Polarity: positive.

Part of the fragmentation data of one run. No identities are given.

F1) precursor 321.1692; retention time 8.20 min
321.168: 100; 303.195: 29; 303.158: 50;
302.713: 25; 302.211: 21; 289.143: 30;
285.184: 22; 285.151: 24; 275.164: 35;
261.148: 36; 257.154: 30; 243.137: 34;
229.122: 25; 215.142: 31; 215.106: 20;
201.127: 28; 191.106: 19; 187.111: 25;
175.111: 19; 173.132: 23; 173.096: 21;
171.116: 21; 161.096: 23; 159.116: 29;
157.101: 24; 145.101: 28; 135.080: 23;
133.101: 22; 123.080: 23; 121.101: 22;
119.085: 22; 109.065: 23; 107.085: 25;
105.070: 19; 95.085: 24; 93.070: 23

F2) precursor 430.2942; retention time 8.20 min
430.294: 95; 412.283: 5; 336.253: 5;
161.132: 4; 159.117: 6; 157.101: 5;
147.117: 6; 145.101: 8; 135.116: 5;
135.080: 7; 133.101: 6; 131.085: 5;
126.091: 9; 124.076: 11; 123.080: 4;
121.101: 11; 121.065: 11; 119.085: 11;
112.075: 95; 109.101: 10; 109.065: 20;
108.080: 6; 107.085: 12; 105.070: 8;
97.065: 5; 96.081: 100; 95.085: 9;
95.049: 17; 94.065: 7; 93.070: 15;
91.054: 8; 81.070: 10; 81.057: 6;
81.034: 12; 80.049: 4; 79.054: 7

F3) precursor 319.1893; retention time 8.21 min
319.190: 100; 301.179: 62; 301.143: 38;
283.168: 25; 273.183: 29; 273.152: 22;
259.170: 18; 259.131: 27; 255.173: 18;
245.153: 21; 241.122: 22; 231.138: 20;
227.143: 21; 217.122: 26; 213.127: 24;
201.127: 19; 199.112: 29; 185.132: 26;
175.111: 18; 171.116: 25; 159.117: 24;
157.101: 24; 149.096: 21; 145.101: 29;
135.080: 22; 133.101: 26; 121.101: 22;
121.065: 23; 119.085: 28; 109.101: 20;
109.064: 22; 107.086: 23; 105.070: 20;
95.085: 21; 93.070: 21; 81.070: 19

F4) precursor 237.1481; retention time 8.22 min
237.148: 100; 219.138: 64; 205.122: 26;
201.127: 16; 195.138: 38; 191.143: 57;
179.106: 54; 177.127: 43; 177.091: 36;
173.132: 20; 163.111: 15; 163.075: 15;
161.096: 23; 159.117: 32; 159.080: 18;
153.091: 14; 151.111: 15; 149.132: 29;
149.096: 24; 145.101: 15; 137.096: 18;
135.117: 17; 135.080: 26; 133.101: 21;
131.085: 24; 121.101: 27; 121.065: 13;
119.085: 18; 111.117: 22; 111.044: 16;
109.101: 21; 107.085: 31; 95.085: 19;
93.070: 18; 83.085: 15; 83.049: 18

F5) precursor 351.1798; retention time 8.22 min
351.179: 100; 333.206: 32; 333.169: 49;
319.153: 42; 315.158: 28; 301.143: 31;
291.159: 28; 287.164: 33; 273.148: 37;
259.134: 34; 255.139: 25; 245.153: 30;
231.138: 25; 227.143: 25; 217.122: 27;
213.128: 27; 203.107: 25; 199.112: 31;
175.111: 25; 173.133: 28; 173.096: 25;
171.117: 25; 159.117: 28; 157.100: 33;
149.096: 28; 145.101: 31; 135.080: 26;
133.101: 26; 123.080: 31; 121.101: 39;
119.086: 37; 109.101: 29; 109.065: 35;
107.085: 44; 105.070: 27; 81.070: 33

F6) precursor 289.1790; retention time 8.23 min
289.179: 85; 271.169: 100; 271.133: 19;
243.174: 12; 243.138: 19; 231.138: 14;
229.158: 23; 229.122: 22; 225.163: 12;
215.106: 22; 213.127: 15; 211.147: 14;
211.111: 13; 201.128: 13; 197.132: 12;
191.107: 17; 187.148: 15; 187.111: 21;
185.133: 15; 173.132: 12; 173.096: 19;
171.117: 22; 169.101: 13; 161.096: 12;
159.117: 18; 157.101: 17; 151.075: 49;
147.080: 12; 145.101: 24; 135.081: 14;
133.101: 22; 121.101: 14; 119.085: 15;
109.065: 16; 105.070: 13; 85.028: 21

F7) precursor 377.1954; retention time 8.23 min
377.194: 100; 359.222: 19; 359.185: 45;
345.170: 40; 341.174: 28; 331.191: 25;
327.158: 23; 317.175: 21; 313.179: 27;
299.163: 38; 285.148: 22; 243.138: 21;
239.143: 20; 197.132: 23; 189.090: 21;
187.111: 20; 177.091: 20; 175.112: 21;
173.096: 23; 171.117: 19; 161.096: 29;
159.117: 21; 157.101: 25; 149.096: 22;
145.101: 30; 135.080: 23; 133.101: 34;
123.080: 36; 121.101: 22; 119.085: 30;
109.065: 27; 107.085: 28; 105.070: 21;
95.049: 20; 93.070: 22; 81.070: 21

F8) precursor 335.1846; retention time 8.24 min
335.184: 100; 317.211: 16; 317.175: 41;
317.137: 16; 303.158: 68; 299.163: 20;
289.179: 25; 285.148: 17; 275.161: 16;
271.169: 21; 257.153: 26; 243.138: 20;
229.122: 16; 203.106: 17; 201.127: 17;
197.132: 16; 187.111: 16; 173.133: 17;
173.096: 22; 171.116: 17; 161.096: 16;
159.117: 19; 159.080: 16; 157.101: 19;
151.075: 17; 145.101: 17; 135.080: 22;
133.101: 21; 123.080: 16; 121.101: 21;
119.085: 20; 109.101: 21; 107.085: 21;
95.085: 17; 93.070: 16; 81.070: 20

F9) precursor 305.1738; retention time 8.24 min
305.174: 100; 287.200: 17; 287.164: 51;
286.700: 21; 286.197: 28; 273.146: 16;
269.153: 16; 259.169: 27; 245.153: 27;
245.116: 23; 241.158: 22; 227.143: 23;
217.159: 14; 213.127: 16; 203.106: 18;
199.148: 16; 199.112: 18; 187.112: 17;
185.132: 21; 185.096: 15; 175.111: 14;
173.096: 14; 171.117: 21; 161.096: 21;
159.117: 25; 157.101: 22; 151.075: 17;
145.101: 23; 135.080: 18; 133.101: 22;
131.085: 17; 121.101: 17; 119.085: 25;
109.065: 20; 107.086: 18; 105.070: 16

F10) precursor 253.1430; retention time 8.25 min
253.142: 89; 235.168: 21; 235.132: 82;
221.117: 63; 217.122: 22; 211.132: 42;
207.137: 43; 203.106: 35; 193.122: 100;
193.086: 38; 189.127: 25; 179.106: 69;
175.112: 63; 167.107: 27; 165.090: 20;
161.096: 72; 151.111: 22; 151.075: 66;
149.096: 28; 147.117: 38; 147.080: 28;
137.096: 29; 137.059: 20; 135.080: 45;
133.101: 52; 127.039: 34; 123.080: 46;
121.101: 22; 119.085: 42; 109.101: 21;
109.065: 21; 107.085: 31; 105.070: 42;
95.085: 28; 93.070: 25; 85.028: 56

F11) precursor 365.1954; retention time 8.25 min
365.195: 100; 347.185: 61; 333.169: 46;
329.174: 39; 315.158: 33; 301.179: 44;
301.142: 25; 287.163: 43; 273.148: 28;
255.138: 30; 227.143: 29; 227.107: 29;
217.121: 29; 213.127: 31; 203.106: 27;
199.111: 32; 187.112: 33; 173.096: 26;
171.117: 38; 165.091: 26; 161.096: 27;
159.116: 30; 159.080: 27; 157.101: 28;
145.101: 32; 135.080: 33; 133.101: 32;
123.080: 25; 119.086: 33; 109.101: 28;
109.065: 30; 107.085: 42; 105.069: 28;
95.085: 33; 93.070: 32; 81.070: 33

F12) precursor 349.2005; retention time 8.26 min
349.200: 100; 331.190: 60; 331.153: 29;
317.138: 31; 313.179: 38; 303.159: 25;
289.143: 25; 285.184: 40; 271.167: 30;
271.134: 33; 257.153: 29; 243.138: 31;
229.122: 36; 203.106: 26; 187.111: 28;
183.117: 27; 175.112: 25; 173.096: 24;
171.116: 27; 169.101: 25; 161.096: 33;
159.117: 30; 157.101: 36; 147.080: 27;
145.101: 35; 135.080: 31; 133.101: 24;
123.080: 29; 119.085: 41; 109.065: 27;
107.085: 39; 105.070: 26; 95.085: 25;
95.049: 29; 93.070: 27; 81.070: 25

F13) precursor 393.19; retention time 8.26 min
393.189: 100; 375.219: 25; 375.176: 41;
361.164: 30; 333.168: 19; 329.174: 21;
315.158: 28; 283.131: 20; 269.153: 27;
255.138: 23; 227.143: 19; 199.112: 23;
185.096: 23; 171.117: 26; 163.075: 22;
161.096: 20; 159.080: 20; 157.101: 26;
149.096: 23; 147.117: 19; 145.101: 35;
135.080: 22; 133.101: 25; 123.080: 22;
121.101: 32; 121.064: 30; 119.085: 26;
109.101: 22; 109.065: 35; 107.085: 29;
105.070: 28; 99.044: 21; 95.085: 30;
95.049: 19; 93.070: 26; 85.065: 20

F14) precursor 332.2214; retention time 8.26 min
332.222: 83; 315.158: 1; 314.211: 7;
314.180: 2; 290.209: 2; 286.183: 1;
283.154: 1; 283.116: 2; 272.130: 1;
265.143: 2; 251.128: 1; 251.090: 1;
248.164: 61; 237.149: 1; 231.138: 2;
230.154: 16; 227.091: 2; 223.132: 1;
209.081: 8; 205.124: 2; 203.143: 2;
191.107: 1; 191.070: 1; 187.112: 1;
185.132: 1; 162.127: 1; 159.117: 2;
145.101: 2; 123.080: 1; 114.091: 1;
109.065: 2; 107.085: 1; 95.085: 2;
93.070: 1; 85.065: 100; 81.070: 2

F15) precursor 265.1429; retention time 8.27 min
265.143: 55; 247.169: 12; 247.133: 32;
233.117: 100; 233.081: 35; 219.138: 19;
207.101: 17; 205.122: 62; 205.085: 31;
191.106: 47; 187.111: 34; 177.127: 13;
177.091: 14; 173.133: 12; 173.096: 32;
173.059: 12; 163.111: 13; 163.075: 14;
161.096: 15; 159.117: 32; 159.080: 13;
149.096: 34; 147.080: 15; 145.101: 33;
135.080: 16; 133.101: 13; 131.085: 20;
123.081: 13; 121.101: 15; 119.085: 19;
117.070: 12; 109.065: 19; 107.085: 17;
105.070: 23; 95.085: 14; 91.054: 13

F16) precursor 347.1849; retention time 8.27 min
347.184: 100; 329.211: 13; 329.174: 39;
315.158: 20; 311.163: 15; 301.179: 21;
297.148: 13; 287.164: 22; 283.169: 20;
269.153: 19; 255.137: 13; 241.159: 13;
227.143: 15; 227.107: 12; 213.127: 13;
199.112: 15; 197.132: 12; 185.132: 12;
183.117: 12; 173.096: 14; 171.117: 12;
159.116: 12; 157.101: 15; 149.096: 13;
147.116: 13; 145.101: 17; 135.080: 14;
133.101: 21; 131.085: 12; 121.101: 13;
119.085: 14; 109.065: 16; 107.085: 15;
105.070: 15; 93.070: 13; 81.070: 13

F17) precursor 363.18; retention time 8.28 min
363.178: 100; 345.206: 26; 345.169: 42;
331.153: 22; 317.174: 21; 313.144: 22;
303.158: 30; 299.163: 26; 285.149: 36;
271.169: 23; 271.132: 18; 267.138: 19;
257.153: 21; 243.138: 20; 225.128: 19;
211.112: 18; 187.112: 19; 183.117: 18;
173.095: 21; 171.116: 21; 161.096: 18;
159.116: 21; 157.101: 26; 149.096: 18;
147.080: 23; 145.101: 21; 143.085: 20;
133.101: 23; 131.085: 18; 123.080: 22;
119.085: 27; 109.101: 19; 109.065: 21;
107.086: 28; 95.086: 22; 81.070: 19

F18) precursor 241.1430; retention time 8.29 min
241.142: 60; 223.132: 38; 209.117: 9;
205.122: 48; 195.136: 9; 181.122: 36;
181.086: 20; 179.106: 7; 177.127: 23;
169.086: 6; 167.070: 15; 165.091: 11;
163.111: 51; 161.096: 9; 159.116: 16;
153.127: 11; 153.091: 8; 149.096: 10;
145.101: 18; 139.075: 9; 135.117: 97;
135.080: 11; 133.101: 11; 125.096: 43;
125.059: 7; 123.080: 17; 121.101: 100;
121.065: 11; 119.085: 21; 109.101: 10;
109.065: 7; 107.085: 40; 105.070: 8;
95.085: 15; 93.070: 16; 81.070: 10

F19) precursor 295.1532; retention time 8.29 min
295.155: 79; 277.177: 50; 277.145: 56;
263.128: 100; 259.170: 35; 249.148: 58;
245.117: 43; 235.132: 93; 231.138: 41;
231.101: 38; 221.116: 38; 217.122: 83;
203.106: 79; 189.127: 51; 189.091: 53;
185.096: 34; 175.111: 69; 175.075: 38;
171.116: 38; 161.096: 56; 157.101: 51;
149.096: 32; 147.117: 43; 147.080: 32;
145.101: 35; 133.101: 49; 123.080: 32;
121.101: 45; 119.085: 55; 109.101: 31;
109.065: 42; 107.085: 45; 105.070: 33;
95.086: 39; 93.070: 36; 81.070: 38

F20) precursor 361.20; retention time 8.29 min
361.200: 100; 343.190: 33; 343.153: 29;
329.174: 18; 315.195: 14; 315.158: 18;
301.179: 16; 297.184: 17; 287.163: 16;
283.169: 20; 283.133: 14; 269.153: 18;
255.138: 16; 227.143: 13; 227.108: 15;
213.127: 15; 195.117: 14; 183.117: 15;
169.101: 14; 161.096: 17; 159.080: 14;
157.101: 16; 145.101: 17; 135.080: 14;
133.101: 15; 121.101: 15; 121.065: 14;
119.085: 14; 109.101: 17; 109.065: 15;
107.085: 16; 105.070: 16; 95.085: 13;
95.049: 16; 93.070: 18; 81.070: 15

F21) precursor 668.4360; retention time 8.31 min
668.437: 100; 650.426: 14; 632.415: 5;
624.446: 2; 614.404: 3; 298.201: 10;
280.190: 5; 175.148: 5; 161.096: 3;
159.116: 2; 157.101: 2; 155.106: 5;
151.112: 2; 149.096: 2; 147.117: 3;
145.101: 3; 137.096: 4; 135.117: 4;
135.080: 3; 133.101: 4; 125.096: 2;
121.101: 10; 119.085: 5; 113.059: 3;
111.080: 7; 109.101: 4; 107.086: 9;
105.070: 2; 101.059: 2; 95.085: 4;
93.070: 6; 91.054: 2; 88.039: 25;
85.065: 4; 81.070: 4; 79.054: 2

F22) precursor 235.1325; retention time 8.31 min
235.132: 100; 217.158: 11; 217.123: 19;
203.106: 38; 199.148: 7; 193.122: 10;
189.128: 12; 185.096: 7; 177.091: 9;
175.147: 9; 175.111: 44; 175.075: 14;
163.075: 7; 161.132: 9; 161.096: 46;
161.060: 10; 159.116: 9; 159.080: 7;
157.101: 15; 149.096: 7; 147.117: 14;
147.080: 15; 147.044: 9; 145.065: 7;
143.085: 9; 135.080: 7; 133.101: 24;
131.085: 9; 123.080: 7; 121.065: 9;
119.085: 17; 107.085: 9; 105.070: 15;
95.085: 7; 93.070: 9; 81.070: 7

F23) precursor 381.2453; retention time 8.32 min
381.246: 100; 331.154: 6; 303.159: 6;
271.134: 6; 229.202: 7; 205.158: 7;
177.127: 14; 175.111: 6; 173.095: 7;
171.117: 7; 170.154: 12; 161.132: 8;
161.096: 7; 159.116: 9; 147.117: 6;
147.080: 7; 145.101: 9; 139.111: 7;
137.096: 6; 135.080: 7; 133.101: 11;
131.085: 6; 123.080: 12; 121.101: 16;
121.065: 10; 119.085: 12; 109.101: 7;
109.065: 10; 107.085: 14; 105.070: 13;
97.065: 8; 95.085: 13; 93.070: 19;
91.054: 7; 81.070: 16; 79.054: 9

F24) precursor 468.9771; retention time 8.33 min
468.977: 100; 447.346: 1; 342.073: 1;
341.066: 1; 327.050: 1; 326.950: 2;
325.070: 1; 324.061: 1; 300.970: 2;
233.044: 1; 209.045: 1; 208.036: 1;
186.016: 3; 175.075: 9; 174.067: 31;
169.013: 15; 168.005: 3; 146.073: 2;
145.064: 1; 135.080: 1; 134.036: 1;
133.101: 1; 131.049: 1; 129.069: 1;
95.085: 1; 81.070: 1

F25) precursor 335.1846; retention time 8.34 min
335.184: 100; 317.211: 21; 317.174: 52;
303.159: 34; 299.163: 27; 289.179: 26;
285.148: 18; 275.166: 20; 271.169: 23;
257.154: 33; 243.138: 24; 215.107: 19;
201.128: 21; 187.111: 26; 175.112: 18;
173.096: 21; 171.117: 23; 161.096: 21;
159.116: 27; 157.101: 24; 147.081: 18;
145.101: 29; 135.080: 20; 133.101: 25;
131.085: 18; 123.080: 21; 121.101: 23;
119.085: 25; 109.101: 18; 109.065: 23;
107.085: 26; 105.070: 20; 95.086: 18;
95.049: 18; 93.070: 23; 81.070: 20

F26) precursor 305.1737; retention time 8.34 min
305.174: 100; 287.200: 17; 287.163: 54;
286.198: 17; 269.153: 18; 259.169: 31;
245.153: 29; 245.116: 17; 227.142: 21;
213.091: 20; 203.106: 17; 199.147: 16;
199.111: 17; 187.112: 15; 185.132: 18;
185.096: 17; 173.096: 17; 171.117: 24;
161.096: 17; 159.117: 19; 157.101: 23;
151.075: 37; 145.101: 21; 143.086: 18;
135.080: 18; 133.101: 17; 121.101: 18;
119.085: 19; 115.058: 21; 109.065: 30;
107.085: 16; 105.070: 16; 97.065: 16;
93.070: 20; 83.049: 17; 81.070: 16

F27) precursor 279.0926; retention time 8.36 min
279.092: 100; 261.147: 22; 247.133: 19;
247.095: 12; 233.153: 17; 219.137: 22;
219.101: 18; 219.057: 21; 215.143: 10;
205.121: 13; 205.086: 10; 201.127: 16;
201.091: 9; 191.106: 11; 187.111: 16;
187.075: 9; 177.091: 12; 175.112: 10;
173.132: 12; 173.096: 16; 159.116: 19;
159.080: 14; 149.096: 11; 149.023: 12;
147.117: 9; 145.101: 17; 135.080: 10;
133.101: 11; 131.085: 10; 119.085: 12;
109.065: 12; 107.085: 15; 105.070: 12;
95.049: 10; 93.070: 9; 81.070: 9

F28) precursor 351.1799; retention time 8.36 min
351.178: 100; 333.205: 41; 333.169: 56;
319.154: 59; 315.195: 58; 301.143: 37;
287.200: 56; 273.148: 55; 259.132: 39;
245.153: 35; 231.137: 45; 213.128: 34;
203.106: 43; 187.112: 35; 185.132: 33;
185.095: 33; 175.112: 35; 171.116: 36;
161.096: 38; 159.116: 40; 157.101: 36;
155.106: 41; 149.096: 38; 145.101: 45;
135.080: 38; 133.101: 49; 123.080: 38;
121.101: 34; 119.085: 49; 109.101: 42;
109.065: 38; 107.085: 46; 105.070: 34;
95.085: 40; 93.070: 41; 81.070: 35

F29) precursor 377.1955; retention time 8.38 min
377.195: 100; 359.185: 50; 345.169: 30;
341.174: 45; 332.221: 27; 331.190: 21;
313.179: 25; 299.164: 39; 285.148: 20;
281.153: 15; 271.169: 22; 239.143: 14;
197.133: 15; 189.091: 14; 187.111: 15;
185.133: 14; 183.116: 16; 175.111: 18;
173.095: 22; 171.116: 20; 161.096: 17;
159.117: 17; 157.101: 19; 145.101: 18;
135.080: 17; 133.101: 16; 123.080: 14;
121.101: 16; 119.085: 17; 109.065: 16;
107.085: 24; 105.070: 16; 95.086: 17;
93.070: 19; 85.065: 19; 81.070: 16

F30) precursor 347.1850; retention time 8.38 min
347.184: 100; 329.174: 48; 315.159: 18;
311.164: 20; 301.179: 22; 287.163: 18;
283.168: 26; 269.153: 23; 241.158: 15;
227.143: 14; 227.107: 15; 213.127: 14;
187.112: 16; 185.132: 17; 173.131: 14;
171.117: 18; 161.096: 14; 159.117: 17;
157.101: 19; 145.101: 24; 135.080: 17;
133.101: 20; 131.085: 16; 119.085: 22;
115.075: 21; 109.101: 16; 109.065: 16;
107.085: 24; 105.070: 18; 101.060: 20;
97.065: 15; 95.085: 18; 95.049: 17;
93.070: 20; 83.049: 14; 81.070: 20

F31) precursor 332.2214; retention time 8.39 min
332.221: 90; 315.157: 2; 314.211: 7;
314.178: 2; 297.148: 1; 290.211: 3;
286.182: 1; 283.153: 2; 283.116: 1;
265.142: 2; 251.128: 1; 248.164: 100;
233.116: 1; 231.137: 2; 230.154: 8;
223.133: 1; 205.122: 2; 203.143: 2;
185.132: 1; 180.138: 1; 177.091: 1;
162.127: 7; 161.096: 1; 159.117: 1;
157.086: 1; 145.101: 1; 129.054: 3;
119.085: 1; 114.091: 2; 105.070: 1;
95.085: 1; 85.065: 77

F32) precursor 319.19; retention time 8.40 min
319.190: 100; 301.179: 55; 301.143: 22;
287.164: 42; 287.127: 23; 283.169: 29;
273.183: 23; 273.151: 19; 259.169: 30;
259.132: 26; 245.153: 24; 241.159: 19;
241.122: 18; 231.138: 18; 227.143: 23;
201.128: 18; 199.111: 23; 185.132: 21;
185.096: 21; 179.070: 24; 171.117: 23;
163.111: 20; 161.096: 20; 159.117: 19;
157.101: 33; 149.096: 21; 145.101: 29;
133.101: 20; 123.080: 23; 121.101: 22;
121.065: 21; 119.085: 22; 107.085: 28;
105.070: 20; 95.085: 26; 93.070: 24

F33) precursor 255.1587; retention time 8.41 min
255.159: 15; 223.133: 8; 223.097: 6;
205.122: 5; 195.138: 100; 195.101: 8;
191.143: 5; 181.122: 7; 181.086: 8;
177.127: 7; 177.091: 4; 167.143: 6;
163.111: 6; 163.075: 8; 159.116: 5;
153.091: 10; 151.148: 9; 149.132: 12;
149.096: 5; 145.101: 5; 139.075: 13;
137.096: 11; 135.117: 7; 135.080: 14;
125.096: 9; 123.081: 5; 121.101: 7;
121.065: 4; 119.085: 6; 111.080: 5;
109.101: 19; 109.064: 4; 107.085: 13;
95.085: 7; 93.070: 7; 81.070: 5

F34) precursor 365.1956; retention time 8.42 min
365.195: 100; 347.185: 63; 333.170: 39;
329.174: 24; 319.190: 26; 315.159: 33;
305.175: 31; 301.179: 36; 287.163: 45;
273.148: 35; 269.153: 37; 255.137: 25;
241.159: 23; 227.142: 24; 179.106: 24;
177.091: 34; 175.112: 24; 173.096: 26;
171.116: 27; 163.075: 23; 161.096: 28;
159.117: 30; 157.101: 28; 145.101: 29;
135.080: 25; 133.101: 36; 131.085: 24;
121.101: 29; 119.085: 35; 109.064: 23;
107.085: 28; 105.070: 30; 95.085: 28;
93.070: 28; 83.049: 23; 81.070: 31

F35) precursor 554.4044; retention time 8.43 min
554.405: 100; 536.394: 21; 518.383: 18;
500.373: 6; 480.368: 5; 462.357: 8;
444.347: 8; 426.336: 2; 312.216: 12;
294.206: 5; 284.221: 2; 266.211: 2;
240.159: 2; 238.180: 7; 220.169: 2;
210.185: 2; 210.149: 1; 198.149: 1;
196.133: 2; 175.148: 1; 159.117: 1;
156.102: 11; 147.117: 2; 138.089: 3;
135.115: 1; 133.099: 2; 123.078: 1;
121.099: 2; 119.084: 2; 112.074: 1;
110.094: 3; 107.084: 2; 102.053: 2;
95.084: 5; 93.068: 2; 81.068: 1

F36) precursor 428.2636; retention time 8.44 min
392.244: 8; 360.218: 5; 317.211: 12;
285.184: 10; 254.174: 6; 235.133: 6;
221.117: 10; 215.126: 6; 214.143: 13;
207.101: 5; 203.106: 7; 197.117: 56;
189.091: 10; 179.142: 8; 179.107: 6;
175.111: 5; 165.091: 100; 163.112: 7;
161.096: 10; 157.086: 16; 143.070: 6;
140.107: 10; 139.112: 12; 137.096: 12;
133.101: 9; 125.060: 12; 123.080: 14;
121.101: 8; 119.086: 4; 109.065: 23;
107.085: 11; 97.065: 6; 95.085: 16;
95.049: 26; 93.070: 9; 83.049: 21

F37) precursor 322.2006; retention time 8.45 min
322.201: 16; 305.174: 34; 305.139: 3;
304.192: 3; 304.160: 2; 302.713: 4;
290.176: 2; 290.142: 2; 287.164: 100;
269.153: 6; 259.169: 4; 247.132: 3;
245.154: 3; 241.159: 5; 227.143: 8;
213.163: 2; 199.148: 2; 189.127: 5;
187.112: 9; 175.075: 2; 173.096: 3;
171.117: 3; 165.054: 3; 161.096: 2;
159.117: 2; 157.101: 2; 123.080: 2;
119.085: 9; 109.065: 3; 107.085: 4;
105.070: 4; 95.085: 2; 93.070: 2;
85.065: 2; 83.049: 5; 81.070: 2

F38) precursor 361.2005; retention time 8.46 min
361.199: 100; 343.191: 28; 343.152: 15;
329.174: 21; 329.137: 10; 325.179: 12;
315.195: 11; 311.164: 12; 301.179: 10;
301.143: 10; 297.184: 13; 283.165: 14;
283.136: 15; 269.153: 20; 255.139: 13;
241.122: 14; 227.106: 11; 219.174: 13;
211.112: 12; 199.112: 12; 173.096: 12;
171.116: 12; 159.117: 14; 157.101: 12;
149.096: 12; 145.101: 11; 135.080: 12;
127.039: 40; 123.080: 11; 119.085: 18;
109.065: 15; 107.085: 16; 105.070: 11;
95.085: 12; 95.049: 11; 93.070: 10

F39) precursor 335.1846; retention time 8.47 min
335.184: 100; 317.211: 21; 317.174: 49;
303.158: 20; 299.164: 24; 289.179: 29;
285.148: 21; 275.164: 22; 271.169: 24;
257.153: 31; 243.137: 20; 215.142: 22;
215.107: 23; 189.127: 19; 187.112: 24;
173.096: 22; 171.117: 21; 159.116: 27;
157.101: 27; 149.096: 21; 147.117: 19;
145.101: 28; 135.080: 21; 133.101: 26;
123.080: 23; 121.101: 19; 119.085: 27;
111.044: 23; 109.101: 21; 109.065: 23;
107.086: 26; 105.070: 26; 95.085: 22;
95.049: 20; 93.070: 20; 81.070: 20

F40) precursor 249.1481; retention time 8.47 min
249.148: 100; 231.138: 34; 231.103: 10;
217.122: 32; 217.086: 33; 207.138: 10;
203.143: 22; 199.112: 9; 193.086: 11;
191.106: 10; 189.127: 42; 189.091: 39;
185.132: 10; 175.111: 21; 175.076: 14;
171.117: 25; 171.080: 10; 165.091: 11;
161.132: 12; 161.096: 21; 157.101: 18;
147.117: 16; 147.080: 20; 145.101: 17;
143.085: 16; 135.080: 10; 133.101: 15;
133.065: 8; 131.086: 12; 121.101: 12;
119.085: 33; 107.086: 11; 105.070: 18;
95.049: 15; 91.054: 9; 81.070: 9
